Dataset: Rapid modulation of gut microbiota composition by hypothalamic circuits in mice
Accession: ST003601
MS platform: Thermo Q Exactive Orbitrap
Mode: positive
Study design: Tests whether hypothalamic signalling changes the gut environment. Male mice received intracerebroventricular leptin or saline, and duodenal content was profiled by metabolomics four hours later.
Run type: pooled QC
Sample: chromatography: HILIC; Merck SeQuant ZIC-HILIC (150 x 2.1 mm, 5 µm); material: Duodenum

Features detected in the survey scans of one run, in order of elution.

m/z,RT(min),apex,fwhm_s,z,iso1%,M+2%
75.0571,13.70,7.5e5,10,-,-,-
89.0709,13.70,7.4e5,10,-,-,-
77.0912,13.70,7.4e5,10,-,-,-
136.0756,13.70,7.3e5,19,-,-,-
111.0553,13.70,7.1e5,16,-,-,-
87.0553,13.70,6.9e5,13,-,-,-
143.1179,13.70,6.6e5,13,-,-,-
98.0600,13.70,6.6e5,13,-,-,-
169.0970,13.70,6.5e5,16,-,-,-
155.0814,13.70,6.5e5,13,-,-,-
131.1179,13.70,6.4e5,13,-,-,-
141.0658,13.70,6.3e5,16,-,-,-
129.0657,13.70,6.3e5,16,-,-,-
102.0662,13.70,6.1e5,13,-,-,-
148.0969,13.70,6.1e5,10,-,-,-
88.0393,13.70,6.1e5,29,-,-,-
178.0862,13.70,6.0e5,13,-,-,-
268.1036,13.70,5.6e5,16,-,-,-
97.0760,13.70,5.6e5,26,-,-,-
152.0704,13.70,5.6e5,13,-,-,-
60.0811,13.70,5.4e5,55,-,-,-
125.1073,13.70,5.2e5,13,-,-,-
187.1076,13.70,5.2e5,16,-,-,-
99.0553,13.70,5.1e5,10,-,-,-
141.1023,13.70,4.8e5,16,-,-,-
122.0712,13.70,4.8e5,13,-,-,-
69.0448,13.70,4.7e5,19,-,-,-
168.0769,13.70,4.7e5,16,-,-,-
186.0759,13.70,4.6e5,13,-,-,-
159.1127,13.70,4.4e5,13,-,-,-
126.0914,13.70,4.4e5,10,-,-,-
101.0709,13.70,4.3e5,16,-,-,-
110.0713,13.70,4.2e5,10,-,-,-
117.1023,13.70,3.8e5,13,-,-,-
60.0447,13.70,3.8e5,106,-,-,-
127.0504,13.70,3.7e5,10,-,-,-
96.0444,13.70,3.7e5,13,-,-,-
204.0864,13.70,3.7e5,19,-,-,-
148.0425,13.70,3.6e5,13,-,-,-
173.1285,13.70,3.6e5,16,-,-,-
